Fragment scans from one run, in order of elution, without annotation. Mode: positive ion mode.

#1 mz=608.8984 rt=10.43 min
557.841 13
428.198 16
338.996 12
336.927 24
294.938 17
283.254 12
269.025 12
268.938 12
259.921 15
259.116 13
226.956 17
203.064 12
203.021 12
202.958 14
200.954 100
158.962 35
129.985 16
123.042 13

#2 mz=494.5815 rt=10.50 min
492.432 53
448.289 48
381.820 56
354.799 43
341.208 45
325.156 53
302.871 43
294.152 58
261.144 49
249.189 54
233.126 52
197.979 59
159.140 56
158.962 100
156.142 61
142.054 44
140.066 47
123.044 44

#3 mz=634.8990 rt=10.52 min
632.455 11
430.916 10
367.041 11
294.941 14
293.186 9
262.135 10
257.954 9
228.955 12
227.956 11
226.950 100
218.925 11
216.918 9
215.026 9
200.951 15
179.064 10
161.016 12
158.964 37
90.974 11

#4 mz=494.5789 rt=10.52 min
492.537 55
491.284 55
491.050 51
475.380 62
436.302 55
407.242 57
398.157 57
357.143 68
354.814 47
265.196 88
247.918 66
243.945 63
243.283 74
242.284 57
226.953 57
212.140 50
181.075 61
123.041 100

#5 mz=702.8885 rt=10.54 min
635.401 5
603.524 5
603.328 5
430.908 7
385.238 5
379.920 5
362.924 27
353.922 5
300.003 5
294.936 15
280.883 4
227.953 11
226.951 100
200.951 5
174.129 5
160.971 5
158.963 22
153.031 5

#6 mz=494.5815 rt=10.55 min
475.223 94
468.945 60
461.335 89
435.205 82
412.120 73
363.203 98
358.151 76
357.134 66
336.799 94
242.845 76
226.953 63
223.908 77
222.015 87
218.932 60
211.095 94
175.954 73
158.963 100
139.172 56

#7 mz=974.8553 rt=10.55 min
773.732 20
703.868 16
702.873 18
650.859 17
635.887 17
634.867 19
600.818 18
567.953 19
566.899 47
499.886 19
498.893 51
495.837 21
362.922 50
311.149 20
294.941 18
239.163 17
226.952 100
158.961 21

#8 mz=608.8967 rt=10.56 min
606.383 12
565.253 12
522.387 17
487.071 12
395.255 13
388.852 12
361.045 14
336.926 33
306.209 13
270.987 14
268.936 13
261.044 15
226.952 38
201.952 12
200.952 100
158.962 12
135.003 26
129.989 12

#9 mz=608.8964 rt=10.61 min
607.339 8
606.451 9
409.216 7
404.905 7
350.177 10
337.234 8
310.918 8
308.235 8
304.967 8
283.268 7
268.941 9
265.964 10
243.923 8
226.954 31
216.924 11
201.952 8
200.952 100
150.135 7

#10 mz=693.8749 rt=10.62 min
569.766 18
518.814 21
489.358 19
440.987 19
406.993 20
354.907 31
352.898 30
348.213 18
336.918 31
311.293 21
299.132 20
294.862 22
235.102 22
234.907 21
226.953 100
218.916 20
216.923 26
200.949 51

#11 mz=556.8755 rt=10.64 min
555.368 11
554.874 12
554.354 15
491.214 11
455.274 10
351.143 11
303.112 11
289.197 10
262.143 11
251.113 11
228.044 13
226.946 100
218.919 17
216.923 25
200.948 19
158.962 20
150.127 12
136.050 12

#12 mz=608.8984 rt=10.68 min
525.219 7
470.833 7
437.199 7
417.315 7
338.260 10
336.929 17
318.233 7
316.195 10
292.813 7
268.938 9
255.933 7
233.222 9
226.952 12
200.953 100
183.072 8
158.969 7
132.971 7
129.990 7

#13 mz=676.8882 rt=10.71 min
515.905 16
488.409 19
474.956 22
472.901 51
469.848 42
406.958 22
405.916 40
404.914 50
362.931 29
339.039 18
337.005 18
336.924 100
226.951 42
221.151 18
216.919 19
200.952 22
199.059 20
158.958 39

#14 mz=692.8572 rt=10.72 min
500.423 18
430.916 31
421.918 17
355.295 17
355.051 21
353.264 18
352.901 29
298.919 21
294.934 27
275.157 24
265.972 17
227.953 19
226.952 100
218.925 46
216.919 30
200.952 17
182.087 20
158.962 17

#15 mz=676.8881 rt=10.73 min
673.894 16
525.419 19
501.438 20
472.901 55
472.034 17
471.169 16
469.909 16
405.924 30
404.911 100
363.930 16
336.923 56
270.271 19
268.970 17
268.942 17
265.960 24
226.947 38
200.955 31
172.115 16

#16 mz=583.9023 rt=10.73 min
581.504 12
581.442 11
580.622 14
541.486 14
518.811 13
449.374 12
381.286 16
299.161 15
255.946 14
244.989 14
243.936 35
226.949 100
175.950 13
168.952 11
158.962 34
147.008 11
135.002 12
107.965 11

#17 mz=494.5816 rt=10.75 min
492.308 89
476.475 77
474.492 81
439.835 75
436.278 100
435.223 78
408.779 78
350.878 67
325.100 92
270.310 84
242.267 66
226.949 98
209.072 75
158.963 69
155.185 73
150.124 94
142.934 80
96.924 66

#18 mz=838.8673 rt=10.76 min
728.946 18
566.886 48
561.333 23
498.903 72
498.839 17
453.148 20
430.907 91
379.906 17
364.933 20
363.929 18
362.922 100
359.860 18
352.894 17
294.934 27
227.951 19
226.949 61
216.922 19
158.962 47

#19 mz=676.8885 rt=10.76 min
504.848 8
404.915 17
338.977 11
337.929 9
336.923 24
323.043 10
317.108 13
294.945 9
280.902 10
270.976 8
268.939 25
226.945 16
202.962 9
200.951 100
197.974 8
193.082 8
158.961 8
135.007 10

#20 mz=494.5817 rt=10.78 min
492.577 38
492.297 43
427.804 48
366.159 57
357.129 49
352.182 57
310.829 50
309.126 54
298.900 38
291.223 39
277.150 47
272.343 48
270.321 44
264.913 38
242.287 53
189.012 39
158.963 100
154.062 75

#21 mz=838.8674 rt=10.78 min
760.848 16
676.896 15
634.850 15
558.501 16
498.905 15
447.900 14
443.342 14
430.909 49
427.207 14
393.286 20
384.386 16
362.924 52
342.870 14
294.943 18
228.987 15
226.952 100
173.085 16
135.004 15

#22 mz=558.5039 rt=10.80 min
540.476 35
526.287 35
357.167 44
352.881 35
304.195 48
283.987 33
255.129 45
243.966 36
242.919 40
226.953 67
218.924 70
216.916 57
202.997 44
200.989 51
200.950 71
158.968 100
148.933 48
135.063 40

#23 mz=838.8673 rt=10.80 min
768.294 13
634.868 15
556.898 12
498.891 13
432.928 15
431.910 24
430.911 100
429.217 12
371.879 12
362.924 65
354.899 13
327.168 13
294.945 27
265.977 18
227.954 13
226.949 75
200.949 13
158.964 23

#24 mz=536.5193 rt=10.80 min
477.255 8
470.717 6
383.203 7
361.793 7
334.302 6
281.259 12
280.262 28
270.308 7
263.254 19
262.255 100
256.264 8
250.251 19
219.213 9
205.197 7
174.079 7
161.140 7
150.128 6
119.081 8

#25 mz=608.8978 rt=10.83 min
606.410 16
603.742 13
565.383 13
543.333 13
381.134 14
379.206 15
362.831 17
336.924 31
323.313 14
270.978 13
204.058 15
202.954 14
201.959 21
200.950 100
159.967 13
158.964 15
139.075 17
135.006 15

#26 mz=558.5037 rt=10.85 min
556.480 31
519.969 29
516.485 31
491.388 42
447.125 35
370.177 35
355.184 28
312.882 31
298.928 34
285.111 30
227.949 35
226.953 100
218.915 33
216.929 50
200.951 29
173.015 32
158.966 36
148.940 36

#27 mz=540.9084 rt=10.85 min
539.259 11
516.300 14
399.109 11
393.136 14
343.228 12
336.930 10
265.975 11
255.116 13
250.739 14
235.108 13
226.955 16
216.920 12
203.065 14
202.958 13
200.952 100
158.963 14
135.013 19
115.083 18

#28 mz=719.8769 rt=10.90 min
608.884 20
582.909 18
498.895 19
461.241 20
456.855 19
439.250 20
404.916 20
396.938 18
393.290 19
336.927 18
312.949 17
311.922 21
294.936 18
268.959 21
243.941 34
226.952 100
203.034 18
200.949 34

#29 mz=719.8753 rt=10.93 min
718.368 11
530.888 14
511.902 11
488.843 11
447.937 13
446.898 13
353.803 10
353.213 13
352.920 13
336.919 11
311.931 33
294.938 13
244.947 10
243.943 14
242.928 11
226.950 100
200.946 17
106.951 11

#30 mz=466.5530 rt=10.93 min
464.306 77
400.336 93
399.214 75
394.299 98
385.176 68
335.184 77
334.831 93
320.102 70
301.177 81
243.274 98
242.279 100
241.072 67
235.133 77
233.026 86
226.960 88
200.953 84
178.091 88
107.962 79

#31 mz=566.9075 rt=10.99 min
565.355 5
564.411 6
564.368 7
414.300 4
363.935 10
310.934 5
298.907 8
294.939 7
263.173 5
249.970 6
233.118 5
231.935 6
227.955 10
226.952 100
216.919 4
162.016 5
159.972 5
158.964 61

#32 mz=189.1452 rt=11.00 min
176.148 16
174.114 24
173.117 32
160.112 13
150.125 16
149.150 12
149.120 59
145.088 17
135.094 34
134.097 100
133.080 13
132.083 15
121.084 16
113.902 16
106.908 12
93.065 14
67.012 13
64.045 13

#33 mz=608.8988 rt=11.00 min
587.376 11
541.295 9
481.281 9
475.227 8
404.178 12
366.902 10
338.943 10
336.957 11
336.928 9
299.049 14
276.900 12
270.982 9
270.945 10
268.944 9
265.973 16
226.954 9
201.949 8
200.953 100

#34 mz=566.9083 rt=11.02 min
565.319 6
564.405 7
393.210 6
365.083 6
345.167 6
325.167 7
295.094 7
294.943 11
252.868 7
228.960 7
227.959 7
226.952 100
207.035 8
175.946 7
159.966 6
158.963 52
154.178 9
90.974 8

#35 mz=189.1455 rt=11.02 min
174.122 22
173.104 8
161.102 11
160.111 12
160.088 8
159.100 9
158.098 12
150.122 12
149.119 71
148.111 9
146.090 12
136.164 5
135.100 23
134.126 9
134.094 100
134.011 8
121.995 9
106.903 5

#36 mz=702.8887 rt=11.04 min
631.263 7
555.547 7
546.898 9
434.885 8
430.909 27
401.160 9
364.129 7
362.930 30
325.037 8
295.946 8
294.936 15
243.938 8
231.927 8
227.957 15
226.951 100
200.943 9
176.974 9
158.963 36

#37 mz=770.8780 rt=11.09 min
627.913 10
599.794 9
488.121 9
463.891 12
462.871 9
434.014 9
432.850 9
430.913 51
429.841 9
369.014 10
366.964 13
362.930 41
336.989 9
295.956 10
294.937 19
243.941 13
226.950 100
158.962 31

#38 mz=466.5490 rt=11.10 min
464.315 100
405.152 60
401.396 68
399.257 77
391.202 66
362.946 60
353.207 47
333.084 62
329.155 55
295.142 70
286.111 87
242.291 100
232.133 94
197.981 85
158.964 83

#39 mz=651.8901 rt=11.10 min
649.505 15
622.643 14
501.437 13
466.909 13
420.844 13
337.925 12
310.928 25
293.098 15
243.945 43
242.923 21
226.952 100
216.915 16
174.946 11
158.963 42
139.148 18
139.019 14
135.001 12
132.994 18

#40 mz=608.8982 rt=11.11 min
607.292 14
521.390 14
449.881 14
402.168 13
393.293 13
342.892 13
336.924 28
294.937 13
290.954 14
270.978 13
226.949 40
223.178 14
200.950 100
181.088 15
168.043 19
134.998 26
129.986 12
90.974 14

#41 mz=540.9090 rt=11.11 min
538.591 14
502.459 18
480.490 17
354.168 15
331.349 15
295.938 14
295.158 18
269.934 15
249.099 15
226.976 14
225.100 16
200.951 100
175.141 16
164.941 15
158.962 33
134.999 30
132.985 24
129.984 14

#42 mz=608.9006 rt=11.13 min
607.289 14
576.388 14
574.855 13
570.507 11
459.895 13
404.895 12
399.205 10
336.922 23
270.989 10
270.963 11
268.939 15
252.871 17
237.151 13
232.983 12
202.960 10
200.952 100
132.985 12
129.984 11

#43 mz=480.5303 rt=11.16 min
478.327 99
465.523 84
461.286 100
441.292 62
413.261 66
357.146 60
347.197 74
343.199 71
281.131 74
259.289 69
258.286 68
256.251 69
255.282 78
254.278 75
253.137 71
216.918 60
200.941 68
158.965 93

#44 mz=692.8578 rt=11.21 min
575.470 18
493.133 22
435.292 17
434.889 18
363.939 23
353.951 21
336.927 19
326.895 18
295.145 22
287.958 19
282.982 17
280.230 19
259.920 18
243.941 18
226.950 100
216.923 44
200.951 44
158.960 20

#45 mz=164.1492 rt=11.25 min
150.120 11
149.119 19
148.111 21
147.104 4
146.074 4
138.092 4
136.105 12
135.104 100
134.097 52
134.035 5
121.088 10
120.080 16
118.965 4
117.056 4
108.076 8
106.068 4
103.058 4
54.013 4

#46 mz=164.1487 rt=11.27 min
160.098 4
149.118 17
148.110 20
147.094 5
145.082 5
136.107 14
135.103 100
134.131 5
134.097 62
132.078 5
121.087 5
120.079 13
119.077 5
107.074 4
106.063 9
98.959 5
91.052 5
90.084 5

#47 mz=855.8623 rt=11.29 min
650.910 16
562.247 14
518.388 17
514.897 23
514.859 29
472.892 22
447.906 27
446.891 21
444.848 18
420.879 15
380.953 16
379.918 23
378.916 15
362.929 21
226.952 100
216.917 15
200.953 18
158.968 18

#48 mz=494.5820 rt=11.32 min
492.802 16
491.729 21
474.101 24
449.301 20
425.249 18
400.973 26
367.121 20
365.114 40
347.207 26
307.226 35
270.312 31
242.280 40
226.952 100
225.821 34
216.915 26
173.057 41
158.967 29
90.974 27

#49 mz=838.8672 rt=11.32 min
634.879 23
608.875 14
566.876 27
562.432 12
499.905 18
498.901 47
432.923 12
431.920 13
430.914 100
363.920 19
362.928 51
358.162 15
312.217 14
310.925 14
303.069 15
294.949 34
227.951 17
226.952 79

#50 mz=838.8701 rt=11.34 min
734.845 13
634.868 11
589.834 10
499.901 11
498.899 29
464.919 11
430.911 74
412.859 11
404.923 13
363.958 10
363.309 11
362.924 66
306.919 10
294.936 47
227.951 26
226.951 100
200.980 11
158.964 26

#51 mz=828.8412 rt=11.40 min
684.811 15
677.798 17
556.862 26
540.902 16
430.917 17
420.881 20
363.928 17
362.935 30
354.884 24
336.915 16
294.943 14
284.907 14
265.962 16
243.966 15
235.139 15
226.951 100
200.948 16
158.960 14

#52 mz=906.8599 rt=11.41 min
770.842 19
634.873 26
566.890 41
498.899 40
432.913 20
431.907 23
430.916 100
364.282 14
363.913 15
362.938 43
339.952 16
294.929 19
243.954 16
226.951 66
216.918 14
202.992 15
201.953 14
158.964 23

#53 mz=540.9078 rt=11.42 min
539.377 13
538.841 14
538.587 19
503.383 12
426.231 14
372.187 14
352.206 15
340.187 12
265.961 15
263.123 13
200.954 100
199.098 11
197.973 12
193.078 13
181.081 11
172.119 11
132.990 17
130.992 13

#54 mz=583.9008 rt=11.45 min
508.241 26
455.348 19
400.861 20
301.220 19
269.931 25
250.881 24
244.973 24
243.946 46
240.907 24
227.949 24
226.948 100
225.139 27
174.931 24
158.962 39
137.129 22
129.982 23
108.950 21
107.967 22

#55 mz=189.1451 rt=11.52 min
174.119 19
173.107 10
172.099 10
171.103 9
160.087 9
158.094 9
150.124 18
149.119 61
148.110 37
145.076 12
136.110 9
135.101 17
134.097 100
129.968 11
117.002 7
115.091 9
115.049 15
106.901 10

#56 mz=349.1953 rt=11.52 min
307.117 55
303.175 62
302.157 91
291.229 72
268.175 100
261.143 72
240.055 86
237.098 72
235.125 86
233.158 59
230.054 67
179.133 86
164.938 38
164.144 59
145.965 57
110.060 55

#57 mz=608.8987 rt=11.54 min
572.842 19
562.434 33
561.421 17
522.404 26
521.374 31
497.392 22
439.353 17
399.322 22
340.909 23
309.189 18
306.260 33
271.995 17
226.945 35
201.955 19
200.951 100
165.094 17
158.961 25
123.045 16

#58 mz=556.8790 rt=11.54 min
525.342 17
495.565 15
431.368 22
419.305 17
418.063 18
361.267 19
357.140 15
354.198 19
278.244 16
268.959 18
226.946 24
216.921 28
200.950 56
197.072 15
190.918 21
158.961 100
107.965 15
90.976 17

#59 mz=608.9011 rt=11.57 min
521.385 29
482.386 16
440.359 22
439.345 15
400.327 15
393.290 15
363.154 16
359.289 15
307.191 14
268.933 31
265.961 20
249.178 19
226.947 15
225.110 14
200.952 100
173.091 14
158.964 25
138.061 16

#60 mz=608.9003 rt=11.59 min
607.356 10
522.370 10
482.377 15
481.545 11
481.360 14
441.336 11
429.334 10
400.322 11
399.310 11
382.202 10
336.922 13
308.260 10
265.958 11
255.244 10
226.952 10
200.952 100
158.959 11
124.046 10

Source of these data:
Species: Acropora yongei
Mass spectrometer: maXis
Method: C18 UPLC, positive ESI, maXis Q-TOF
Extract: 70% methanol
Material: coral tissue extract
Study: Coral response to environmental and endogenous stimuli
